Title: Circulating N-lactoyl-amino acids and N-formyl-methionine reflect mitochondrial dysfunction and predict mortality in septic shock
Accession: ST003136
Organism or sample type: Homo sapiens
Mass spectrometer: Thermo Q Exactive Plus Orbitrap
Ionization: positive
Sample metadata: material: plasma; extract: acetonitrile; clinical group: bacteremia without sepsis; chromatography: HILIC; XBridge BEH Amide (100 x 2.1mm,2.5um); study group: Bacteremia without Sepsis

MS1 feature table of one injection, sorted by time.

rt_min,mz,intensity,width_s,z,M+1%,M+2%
5.12,123.044,2.1e5,14,-,-,-
5.12,203.102,1.9e5,14,-,-,-
5.12,203.020,1.7e5,14,-,-,-
5.12,188.071,1.3e5,16,-,-,-
5.12,203.034,1.2e5,9,-,-,-
5.12,187.079,1.0e5,12,-,-,-
5.12,402.146,1.0e5,12,-,-,-
5.12,209.039,9.8e4,12,-,-,-
5.12,227.045,7.6e4,15,-,-,-
5.12,293.086,7.6e4,7,-,-,-
5.14,204.087,8.3e5,6,-,-,-
5.14,136.076,6.9e5,12,-,-,-
5.14,119.016,6.1e5,9,-,-,-
5.14,111.055,5.2e5,13,-,-,-
5.14,132.102,3.9e5,16,-,-,-
5.14,150.077,3.5e5,5,-,-,-
5.14,146.081,3.1e5,8,-,-,-
5.14,186.076,2.5e5,7,-,-,-
5.14,221.113,2.5e5,5,-,-,-
5.14,111.020,2.2e5,9,-,-,-
5.14,126.055,2.0e5,9,-,-,-
5.14,133.061,1.9e5,5,-,-,-
5.14,87.044,1.9e5,5,-,-,-
5.14,110.071,1.5e5,15,-,-,-
5.14,202.957,1.3e5,10,-,-,-
5.14,217.118,1.1e5,14,-,-,-
5.14,119.049,1.0e5,12,-,-,-
5.14,220.118,8.0e4,5,-,-,-
5.14,115.087,5.6e4,16,-,-,-
5.16,395.134,1.2e6,5,1,20,-
5.16,554.144,6.2e5,5,-,-,-
5.16,161.092,6.1e5,6,-,-,-
5.16,454.601,6.1e5,6,2,45,-
5.16,163.060,5.8e5,9,-,-,-
5.16,191.107,5.7e5,5,-,-,-
5.16,457.108,5.2e5,7,-,-,-
5.16,150.058,3.8e5,12,-,-,-
5.16,123.055,3.7e5,5,-,-,-
5.16,203.114,3.6e5,8,-,-,-
5.16,184.072,3.3e5,5,-,-,-
5.16,144.066,3.2e5,12,-,-,-
5.16,328.139,3.1e5,6,-,-,-
5.16,201.160,2.6e5,10,-,-,-
5.16,115.050,2.5e5,5,-,-,-
5.16,219.102,2.5e5,6,-,-,-
5.16,271.075,2.3e5,12,-,-,-
5.16,239.106,1.9e5,12,-,-,-
5.16,158.045,1.9e5,5,-,-,-
5.16,205.097,1.8e5,15,-,-,-
5.16,438.588,1.7e5,7,-,-,-
5.16,593.148,1.6e5,5,-,-,-
5.16,117.070,1.5e5,6,-,-,-
5.16,337.142,1.5e5,16,-,-,-
5.16,390.085,1.4e5,5,-,-,-
5.16,272.077,1.3e5,6,-,-,-
5.16,160.025,1.2e5,10,-,-,-
5.16,177.033,9.9e4,7,-,-,-
5.16,96.044,9.4e4,15,-,-,-
5.16,208.972,8.7e4,10,-,-,-
5.16,81.034,7.6e4,7,-,-,-
5.16,113.071,7.0e4,18,-,-,-
5.16,133.097,6.7e4,13,-,-,-
5.16,135.081,6.1e4,19,-,-,-
5.16,203.009,5.2e4,9,-,-,-
5.18,318.131,1.2e6,5,-,-,-
5.18,517.063,1.0e6,5,1,24,-
5.18,469.973,1.0e6,5,-,-,-
5.18,145.050,1.0e6,10,-,-,-
5.18,436.036,9.7e5,6,-,-,-
5.18,162.076,8.6e5,18,1,6,-
5.18,89.042,8.0e5,10,-,-,-
5.18,151.070,6.5e5,10,-,-,-
5.18,249.067,6.4e5,6,2,24,-
5.18,127.039,5.7e5,9,-,-,-
5.18,317.056,5.6e5,21,-,-,-
5.18,97.028,5.3e5,9,-,-,-
5.18,471.968,4.8e5,5,-,-,-
5.18,168.096,4.6e5,12,-,-,-
5.18,130.050,4.4e5,19,-,-,-
5.18,184.133,3.7e5,6,-,-,-
5.18,102.045,3.6e5,8,-,-,-
5.18,120.081,3.0e5,17,-,-,-
5.18,144.982,2.9e5,29,-,-,-
5.18,169.080,2.5e5,9,-,-,-
5.18,497.127,2.5e5,5,-,-,-
5.18,133.059,2.1e5,9,-,-,-
5.18,175.071,2.1e5,8,-,-,-
5.18,109.029,2.0e5,9,-,-,-
5.18,126.012,1.8e5,5,-,-,-
5.18,339.038,1.7e5,15,-,-,-
5.18,371.125,1.7e5,8,-,-,-
5.18,365.105,1.7e5,7,-,-,-
5.18,201.044,1.5e5,36,-,-,-
5.18,185.103,1.5e5,9,-,-,-
5.18,133.032,1.4e5,9,-,-,-
5.18,392.166,1.4e5,9,-,-,-
5.18,386.146,1.2e5,8,-,-,-
5.18,623.175,1.2e5,5,-,-,-
5.18,150.086,1.2e5,13,-,-,-
5.18,99.044,1.2e5,9,-,-,-
